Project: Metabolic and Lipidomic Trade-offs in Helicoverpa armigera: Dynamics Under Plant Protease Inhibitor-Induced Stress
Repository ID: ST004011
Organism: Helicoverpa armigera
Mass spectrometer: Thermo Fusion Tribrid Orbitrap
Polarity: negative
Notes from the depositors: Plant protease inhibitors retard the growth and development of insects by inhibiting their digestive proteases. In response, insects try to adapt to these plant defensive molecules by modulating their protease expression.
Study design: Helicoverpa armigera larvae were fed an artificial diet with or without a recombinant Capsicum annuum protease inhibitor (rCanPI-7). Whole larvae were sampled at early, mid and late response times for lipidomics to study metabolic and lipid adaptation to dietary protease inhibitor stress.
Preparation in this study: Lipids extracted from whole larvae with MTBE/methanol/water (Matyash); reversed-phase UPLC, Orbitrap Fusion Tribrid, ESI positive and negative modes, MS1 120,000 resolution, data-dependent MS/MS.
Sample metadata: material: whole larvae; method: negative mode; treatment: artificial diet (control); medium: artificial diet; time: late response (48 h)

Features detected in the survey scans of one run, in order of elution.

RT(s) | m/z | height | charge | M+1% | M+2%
98 | 481.257 | 7.9e4 | 1 | 34 | -
98 | 461.312 | 7.8e4 | 1 | 27 | -
98 | 731.265 | 6.4e4 | 1 | 43 | -
98 | 337.202 | 3.8e4 | - | - | -
98 | 379.260 | 3.5e4 | 1 | 27 | -
98 | 447.144 | 2.4e4 | - | - | -
98 | 339.254 | 1.9e4 | - | - | -
98 | 411.276 | 1.7e4 | - | - | -
98 | 725.248 | 1.5e4 | - | - | -
98 | 459.239 | 1.5e4 | - | - | -
98 | 327.254 | 1.3e4 | - | - | -
98 | 1191.586 | 1.3e4 | - | - | -
98 | 419.256 | 1.0e4 | - | - | -
100 | 379.156 | 8.2e4 | - | - | -
100 | 625.415 | 4.0e4 | 1 | 55 | -
100 | 445.236 | 3.0e4 | - | - | -
100 | 595.268 | 2.6e4 | - | - | -
100 | 1116.565 | 2.1e4 | - | - | -
100 | 311.159 | 2.0e4 | - | - | -
100 | 680.307 | 1.7e4 | - | - | -
100 | 907.465 | 1.6e4 | - | - | -
100 | 495.333 | 1.6e4 | - | - | -
100 | 409.260 | 1.3e4 | - | - | -
100 | 1160.529 | 1.3e4 | - | - | -
100 | 1138.548 | 1.2e4 | - | - | -
100 | 726.105 | 1.2e4 | - | - | -
100 | 395.130 | 1.1e4 | - | - | -
100 | 636.317 | 1.1e4 | - | - | -
100 | 438.263 | 1.1e4 | - | - | -
101 | 558.225 | 6.8e4 | 1 | 29 | -
101 | 588.256 | 5.2e4 | 1 | 35 | -
101 | 698.291 | 4.4e4 | 1 | 24 | -
101 | 461.255 | 4.3e4 | - | - | -
101 | 544.268 | 3.3e4 | 1 | 32 | -
101 | 645.305 | 3.0e4 | - | - | -
101 | 552.287 | 3.0e4 | - | - | -
101 | 417.286 | 2.5e4 | - | - | -
101 | 694.200 | 2.5e4 | - | - | -
101 | 474.237 | 2.1e4 | - | - | -
101 | 828.486 | 1.8e4 | - | - | -
101 | 566.250 | 1.8e4 | - | - | -
101 | 395.281 | 1.6e4 | - | - | -
101 | 485.349 | 1.6e4 | - | - | -
101 | 782.253 | 1.5e4 | - | - | -
101 | 688.182 | 1.4e4 | - | - | -
101 | 714.265 | 1.3e4 | - | - | -
101 | 1127.556 | 1.3e4 | - | - | -
101 | 588.244 | 1.2e4 | - | - | -
103 | 995.540 | 9.3e4 | 1 | 49 | 18
103 | 991.581 | 7.4e4 | 1 | 42 | 17
103 | 949.534 | 6.9e4 | 1 | 50 | 19
103 | 1037.586 | 4.7e4 | 1 | 50 | -
103 | 786.440 | 4.4e4 | 1 | 44 | -
103 | 626.212 | 3.9e4 | 1 | 29 | -
103 | 788.510 | 3.8e4 | 1 | 44 | -
103 | 1017.521 | 3.6e4 | 1 | 53 | -
103 | 502.294 | 2.9e4 | - | - | -
103 | 832.446 | 2.8e4 | 1 | 41 | -
103 | 1059.568 | 2.6e4 | 1 | 79 | -
103 | 1041.545 | 2.6e4 | 1 | 55 | -
103 | 971.516 | 2.6e4 | 1 | 47 | -
103 | 475.246 | 1.8e4 | - | - | -
103 | 1092.542 | 1.7e4 | - | - | -
103 | 766.279 | 1.7e4 | - | - | -
103 | 311.180 | 1.7e4 | - | - | -
103 | 397.296 | 1.6e4 | - | - | -
103 | 762.188 | 1.5e4 | - | - | -
103 | 607.405 | 1.4e4 | - | - | -
103 | 1113.610 | 1.4e4 | - | - | -
103 | 1063.527 | 1.2e4 | - | - | -
103 | 605.225 | 1.2e4 | - | - | -
103 | 619.186 | 1.2e4 | - | - | -
103 | 539.360 | 1.1e4 | - | - | -
103 | 636.421 | 1.1e4 | - | - | -
105 | 353.201 | 6.3e4 | - | - | -
105 | 611.242 | 5.1e4 | - | - | -
105 | 1070.560 | 3.6e4 | 1 | 58 | -
105 | 395.154 | 2.6e4 | - | - | -
105 | 380.160 | 2.3e4 | - | - | -
105 | 646.278 | 1.9e4 | - | - | -
105 | 306.208 | 1.7e4 | - | - | -
105 | 441.323 | 1.6e4 | - | - | -
105 | 333.202 | 1.5e4 | - | - | -
105 | 324.190 | 1.5e4 | - | - | -
105 | 520.239 | 1.4e4 | - | - | -
105 | 629.334 | 1.4e4 | - | - | -
105 | 460.177 | 1.4e4 | - | - | -
105 | 610.441 | 1.3e4 | - | - | -
105 | 475.239 | 1.3e4 | - | - | -
105 | 620.193 | 1.3e4 | - | - | -
105 | 351.218 | 1.3e4 | - | - | -
105 | 559.241 | 1.2e4 | - | - | -
105 | 649.413 | 9.8e3 | - | - | -
107 | 627.431 | 8.3e4 | 1 | 43 | -
107 | 611.490 | 6.8e4 | 1 | 34 | -
107 | 629.501 | 5.4e4 | 1 | 36 | -
107 | 474.243 | 4.8e4 | 1 | 46 | -
107 | 331.205 | 4.1e4 | - | - | -
107 | 520.251 | 3.5e4 | 1 | 31 | -
107 | 400.271 | 3.1e4 | - | - | -
107 | 832.572 | 2.8e4 | 1 | 47 | -
107 | 880.495 | 2.1e4 | 1 | 53 | -
107 | 1039.503 | 2.0e4 | 1 | 58 | -
107 | 414.172 | 1.9e4 | - | - | -
107 | 600.209 | 1.5e4 | - | - | -
107 | 400.232 | 1.3e4 | - | - | -
107 | 408.312 | 1.3e4 | - | - | -
107 | 572.241 | 1.0e4 | - | - | -
107 | 350.156 | 1.0e4 | - | - | -
108 | 378.250 | 4.4e4 | - | - | -
108 | 653.499 | 3.5e4 | - | - | -
108 | 378.151 | 3.2e4 | - | - | -
108 | 283.228 | 2.4e4 | - | - | -
108 | 544.256 | 2.2e4 | - | - | -
108 | 399.216 | 2.2e4 | - | - | -
108 | 373.213 | 2.2e4 | - | - | -
108 | 415.180 | 2.2e4 | - | - | -
108 | 633.472 | 2.1e4 | - | - | -
108 | 295.218 | 2.0e4 | - | - | -
108 | 858.513 | 1.9e4 | - | - | -
108 | 277.218 | 1.9e4 | - | - | -
108 | 609.438 | 1.9e4 | - | - | -
108 | 532.222 | 1.8e4 | - | - | -
108 | 327.200 | 1.7e4 | - | - | -
108 | 411.312 | 1.6e4 | - | - | -
108 | 451.307 | 1.5e4 | - | - | -
108 | 398.177 | 1.4e4 | - | - | -
108 | 468.273 | 1.3e4 | - | - | -
108 | 445.213 | 1.1e4 | - | - | -
108 | 808.184 | 1.1e4 | - | - | -
108 | 413.291 | 1.1e4 | - | - | -
108 | 1064.530 | 1.1e4 | - | - | -
108 | 369.265 | 1.1e4 | - | - | -
108 | 1108.494 | 1.0e4 | - | - | -
110 | 524.299 | 9.7e4 | 1 | 29 | -
110 | 534.284 | 8.8e4 | 1 | 30 | -
110 | 451.229 | 5.8e4 | 1 | 22 | -
110 | 424.247 | 5.7e4 | 1 | 23 | -
110 | 604.221 | 3.9e4 | - | - | -
110 | 637.433 | 3.6e4 | 1 | 54 | -
110 | 672.209 | 2.9e4 | 1 | 27 | -
110 | 637.482 | 2.8e4 | 1 | 42 | -
110 | 812.508 | 2.5e4 | 1 | 55 | -
110 | 519.218 | 2.4e4 | - | - | -
110 | 467.203 | 1.8e4 | - | - | -
110 | 270.208 | 1.4e4 | - | - | -
110 | 463.307 | 1.4e4 | - | - | -
110 | 509.349 | 1.3e4 | - | - | -
110 | 531.075 | 1.3e4 | - | - | -
110 | 361.260 | 1.3e4 | - | - | -
112 | 421.227 | 7.0e4 | 1 | 22 | -
112 | 397.227 | 3.5e4 | - | - | -
112 | 746.214 | 3.1e4 | 1 | 43 | -
112 | 315.263 | 2.4e4 | - | - | -
112 | 618.303 | 2.2e4 | - | - | -
112 | 740.196 | 1.8e4 | - | - | -
112 | 643.248 | 1.6e4 | - | - | -
112 | 513.200 | 1.5e4 | - | - | -
112 | 578.227 | 1.5e4 | - | - | -
112 | 583.290 | 1.5e4 | - | - | -
112 | 580.288 | 1.5e4 | - | - | -
112 | 948.482 | 1.4e4 | - | - | -
112 | 535.190 | 1.3e4 | - | - | -
112 | 814.201 | 1.3e4 | - | - | -
112 | 436.247 | 1.3e4 | - | - | -
112 | 830.532 | 1.3e4 | - | - | -
112 | 587.205 | 1.2e4 | - | - | -
112 | 686.291 | 9.7e3 | - | - | -
114 | 321.220 | 9.2e4 | 1 | 22 | -
114 | 678.226 | 6.7e4 | 1 | 31 | -
114 | 423.248 | 5.2e4 | - | - | -
114 | 323.186 | 3.7e4 | - | - | -
114 | 431.244 | 2.7e4 | 1 | 36 | -
114 | 441.253 | 1.8e4 | - | - | -
114 | 668.197 | 1.3e4 | - | - | -
114 | 530.251 | 9.7e3 | - | - | -
114 | 325.238 | 9.7e3 | - | - | -
115 | 575.261 | 4.7e4 | 1 | 34 | -
115 | 491.235 | 1.9e4 | - | - | -
115 | 493.258 | 1.2e4 | - | - | -
115 | 562.281 | 1.2e4 | - | - | -
117 | 405.241 | 2.7e4 | - | - | -
117 | 402.242 | 2.5e4 | - | - | -
117 | 435.248 | 1.9e4 | - | - | -
117 | 282.208 | 1.5e4 | - | - | -
117 | 421.236 | 1.3e4 | - | - | -
117 | 439.271 | 1.0e4 | - | - | -
119 | 341.270 | 5.9e4 | 1 | 25 | -
119 | 393.276 | 5.7e4 | 1 | 23 | -
119 | 519.318 | 3.3e4 | 1 | 32 | -
119 | 548.300 | 3.1e4 | 1 | 33 | -
119 | 538.297 | 2.6e4 | 1 | 31 | -
119 | 1013.587 | 2.0e4 | 1 | 49 | -
119 | 437.291 | 1.8e4 | - | - | -
119 | 967.581 | 1.6e4 | - | - | -
119 | 1035.568 | 1.5e4 | - | - | -
119 | 264.837 | 1.5e4 | - | - | -
119 | 804.249 | 1.3e4 | - | - | -
119 | 621.305 | 1.3e4 | - | - | -
119 | 758.252 | 1.2e4 | - | - | -
119 | 586.277 | 1.0e4 | - | - | -
119 | 617.456 | 1.0e4 | - | - | -
119 | 391.286 | 1.0e4 | - | - | -
119 | 262.840 | 9.7e3 | - | - | -
121 | 518.251 | 9.7e4 | - | - | -
121 | 674.291 | 9.5e4 | 1 | 31 | 9
121 | 742.278 | 4.3e4 | 1 | 39 | -
121 | 528.287 | 3.9e4 | 1 | 25 | -
121 | 788.546 | 2.9e4 | 1 | 48 | -
121 | 639.277 | 2.6e4 | 1 | 29 | -
121 | 622.277 | 2.6e4 | 1 | 35 | -
121 | 810.266 | 2.0e4 | 1 | 34 | -
121 | 654.226 | 1.9e4 | 1 | 30 | -
121 | 387.115 | 1.9e4 | - | - | -
121 | 1031.633 | 1.8e4 | 1 | 50 | -
121 | 690.265 | 1.8e4 | 1 | 31 | -
121 | 943.581 | 1.7e4 | 1 | 57 | -
121 | 596.275 | 1.6e4 | - | - | -
121 | 425.186 | 1.3e4 | - | - | -
121 | 266.834 | 1.1e4 | - | - | -
121 | 878.253 | 1.0e4 | - | - | -
123 | 559.313 | 8.4e4 | 1 | 32 | 6
123 | 431.203 | 5.6e4 | 1 | 20 | -
123 | 668.274 | 2.2e4 | 1 | 27 | -
123 | 635.418 | 2.1e4 | - | - | -
123 | 467.338 | 2.0e4 | 1 | 37 | -
123 | 591.464 | 1.8e4 | - | - | -
123 | 499.191 | 1.7e4 | - | - | -
123 | 515.290 | 1.5e4 | - | - | -
123 | 856.533 | 1.5e4 | 1 | 43 | -
123 | 379.189 | 1.5e4 | - | - | -
123 | 338.198 | 1.4e4 | - | - | -
123 | 736.261 | 1.2e4 | - | - | -
123 | 664.263 | 1.2e4 | - | - | -
123 | 435.334 | 1.2e4 | - | - | -
123 | 388.307 | 1.2e4 | - | - | -
123 | 381.265 | 1.2e4 | - | - | -
123 | 358.239 | 1.1e4 | - | - | -
123 | 447.177 | 1.1e4 | - | - | -
123 | 260.874 | 1.1e4 | - | - | -
123 | 407.238 | 9.8e3 | - | - | -
124 | 638.332 | 9.7e4 | 1 | 29 | 7
124 | 315.197 | 4.6e4 | 1 | 21 | -
124 | 586.238 | 3.5e4 | 1 | 35 | -
124 | 394.146 | 3.4e4 | - | - | -
124 | 440.151 | 2.7e4 | - | - | -
124 | 416.292 | 1.6e4 | - | - | -
124 | 818.502 | 1.3e4 | 1 | 47 | -
124 | 493.318 | 1.2e4 | - | - | -
124 | 707.265 | 1.1e4 | - | - | -
124 | 546.284 | 1.0e4 | - | - | -
124 | 270.779 | 1.0e4 | - | - | -
124 | 409.146 | 9.8e3 | - | - | -
126 | 519.254 | 2.7e4 | - | - | -
126 | 310.931 | 2.1e4 | - | - | -
126 | 438.135 | 2.1e4 | - | - | -
126 | 406.235 | 1.9e4 | - | - | -
126 | 588.331 | 1.9e4 | 1 | 36 | -
126 | 394.891 | 1.8e4 | - | - | -
126 | 530.284 | 1.7e4 | - | - | -
126 | 514.893 | 1.4e4 | - | - | -
126 | 567.178 | 1.2e4 | - | - | -
126 | 325.196 | 1.2e4 | - | - | -
126 | 462.880 | 9.9e3 | - | - | -
126 | 362.941 | 9.7e3 | - | - | -
128 | 496.268 | 6.4e4 | 1 | 22 | -
128 | 461.159 | 5.0e4 | 1 | 23 | -
128 | 316.948 | 4.0e4 | - | - | -
128 | 248.961 | 3.4e4 | - | - | -
128 | 384.935 | 3.1e4 | - | - | -
128 | 452.923 | 3.0e4 | - | - | -
128 | 378.919 | 2.7e4 | - | - | -
128 | 529.147 | 2.5e4 | - | - | -
128 | 446.906 | 1.9e4 | - | - | -
128 | 242.944 | 1.6e4 | - | - | -
128 | 422.141 | 1.5e4 | - | - | -
128 | 438.263 | 1.5e4 | - | - | -
128 | 519.333 | 1.2e4 | - | - | -
128 | 332.922 | 1.1e4 | - | - | -
128 | 400.909 | 1.1e4 | - | - | -
128 | 455.142 | 1.1e4 | - | - | -
128 | 383.143 | 1.1e4 | - | - | -
128 | 536.885 | 9.5e3 | - | - | -
130 | 433.236 | 8.7e4 | 1 | 21 | -
130 | 608.321 | 6.2e4 | 1 | 36 | -
130 | 529.281 | 2.2e4 | - | - | -
130 | 578.310 | 1.7e4 | - | - | -
130 | 314.234 | 9.6e3 | - | - | -
131 | 768.294 | 7.9e4 | - | - | -
131 | 716.281 | 4.2e4 | - | - | -
131 | 762.278 | 3.6e4 | - | - | -
131 | 814.563 | 3.5e4 | 1 | 51 | -
131 | 500.279 | 2.9e4 | - | - | -
131 | 623.294 | 1.3e4 | - | - | -
133 | 694.291 | 6.1e4 | 1 | 34 | -
133 | 969.597 | 4.6e4 | 1 | 61 | 26
133 | 1057.650 | 4.5e4 | 1 | 56 | -
133 | 504.297 | 3.1e4 | - | - | -
133 | 1074.639 | 3.0e4 | - | - | -
133 | 1039.603 | 2.4e4 | 1 | 48 | -
135 | 678.311 | 2.3e4 | - | - | -
135 | 616.293 | 1.5e4 | - | - | -
135 | 966.587 | 1.5e4 | - | - | -
135 | 993.599 | 9.9e3 | - | - | -
137 | 477.300 | 8.0e4 | - | - | -
137 | 476.251 | 6.8e4 | - | - | -
137 | 844.519 | 6.7e4 | 1 | 48 | -
137 | 565.297 | 6.2e4 | 1 | 41 | -
137 | 476.313 | 5.9e4 | 1 | 14 | -
137 | 608.358 | 5.4e4 | 1 | 32 | -
137 | 1116.641 | 5.0e4 | 1 | 55 | 28
137 | 527.319 | 4.3e4 | - | - | -
137 | 476.244 | 4.3e4 | 1 | 39 | -
137 | 802.473 | 3.0e4 | 1 | 49 | -
137 | 475.273 | 2.8e4 | - | - | -
137 | 616.305 | 2.5e4 | - | - | -
137 | 594.344 | 2.4e4 | - | - | -
137 | 572.311 | 2.1e4 | - | - | -
137 | 568.324 | 1.7e4 | - | - | -
137 | 1073.638 | 1.7e4 | - | - | -
137 | 858.565 | 1.6e4 | - | - | -
137 | 593.305 | 1.6e4 | - | - | -
137 | 606.342 | 1.5e4 | - | - | -
137 | 927.552 | 1.5e4 | - | - | -
137 | 449.259 | 1.4e4 | - | - | -
137 | 578.312 | 1.4e4 | - | - | -
137 | 792.543 | 1.4e4 | - | - | -
137 | 673.397 | 1.3e4 | - | - | -
137 | 758.226 | 9.9e3 | - | - | -
139 | 1064.605 | 8.7e4 | 1 | 40 | -
139 | 564.294 | 8.1e4 | - | - | -
139 | 648.294 | 7.3e4 | - | - | -
139 | 564.384 | 3.2e4 | - | - | -
139 | 473.216 | 2.8e4 | - | - | -
139 | 602.322 | 2.7e4 | - | - | -
139 | 576.205 | 2.2e4 | 1 | 28 | -
139 | 770.465 | 2.0e4 | - | - | -
139 | 564.405 | 1.8e4 | - | - | -
139 | 599.324 | 1.8e4 | - | - | -
139 | 613.341 | 1.5e4 | - | - | -
139 | 636.352 | 1.4e4 | - | - | -
139 | 622.209 | 1.2e4 | - | - | -
139 | 575.197 | 1.2e4 | - | - | -
139 | 561.360 | 1.1e4 | - | - | -
140 | 1041.620 | 8.5e4 | 1 | 45 | 16
140 | 816.579 | 6.4e4 | 1 | 45 | -
140 | 565.356 | 6.4e4 | - | - | -
140 | 1074.594 | 3.9e4 | 1 | 42 | 16
140 | 565.364 | 3.8e4 | - | - | -
140 | 560.375 | 3.6e4 | - | - | -
140 | 631.350 | 3.4e4 | 1 | 36 | -
140 | 565.371 | 1.9e4 | - | - | -
140 | 710.263 | 1.9e4 | - | - | -
140 | 649.325 | 1.5e4 | - | - | -
140 | 564.196 | 1.3e4 | - | - | -
140 | 1126.576 | 1.1e4 | - | - | -
140 | 562.324 | 1.1e4 | - | - | -
140 | 621.202 | 1.1e4 | - | - | -
140 | 474.198 | 9.5e3 | - | - | -
142 | 999.573 | 5.6e4 | 1 | 45 | 19
142 | 473.210 | 3.4e4 | - | - | -
142 | 479.382 | 3.4e4 | 1 | 25 | -
142 | 476.324 | 2.7e4 | - | - | -
142 | 564.392 | 2.6e4 | - | - | -
142 | 846.565 | 1.7e4 | 1 | 35 | -
142 | 479.373 | 1.6e4 | - | - | -
142 | 484.276 | 1.1e4 | - | - | -
146 | 426.270 | 5.5e4 | 1 | 22 | -
146 | 476.319 | 3.9e4 | - | - | -
146 | 546.323 | 3.2e4 | - | - | -
146 | 407.275 | 1.8e4 | - | - | -
146 | 614.346 | 1.1e4 | - | - | -
147 | 893.585 | 8.0e4 | 1 | 55 | 18
147 | 976.553 | 5.1e4 | - | - | -
147 | 1004.619 | 3.4e4 | 1 | 57 | 21
147 | 815.594 | 3.3e4 | 1 | 40 | -
147 | 476.330 | 2.5e4 | - | - | -
147 | 468.336 | 2.3e4 | 1 | 33 | -
147 | 476.227 | 2.1e4 | - | - | -
147 | 470.290 | 1.9e4 | 1 | 28 | -
147 | 564.264 | 1.7e4 | - | - | -
147 | 477.311 | 1.1e4 | - | - | -
149 | 783.536 | 7.4e4 | 1 | 45 | 13
149 | 443.269 | 4.0e4 | 1 | 31 | 17
149 | 962.572 | 2.8e4 | 1 | 77 | 26
149 | 906.563 | 1.8e4 | 1 | 69 | -
149 | 599.362 | 1.4e4 | - | - | -
149 | 492.309 | 1.1e4 | - | - | -
149 | 507.217 | 1.1e4 | - | - | -
149 | 1079.576 | 1.0e4 | - | - | -
151 | 407.306 | 2.3e4 | 1 | 32 | -
151 | 533.246 | 2.3e4 | 1 | 32 | -
151 | 519.319 | 2.2e4 | 1 | 35 | -
151 | 774.533 | 1.5e4 | - | - | -
153 | 485.304 | 2.9e4 | 1 | 45 | -
153 | 983.614 | 1.2e4 | 1 | 69 | -
154 | 975.549 | 9.1e4 | - | - | -
154 | 1043.536 | 3.0e4 | 1 | 61 | 24
154 | 977.556 | 1.5e4 | 1 | 24 | -
154 | 1125.572 | 1.5e4 | - | - | -
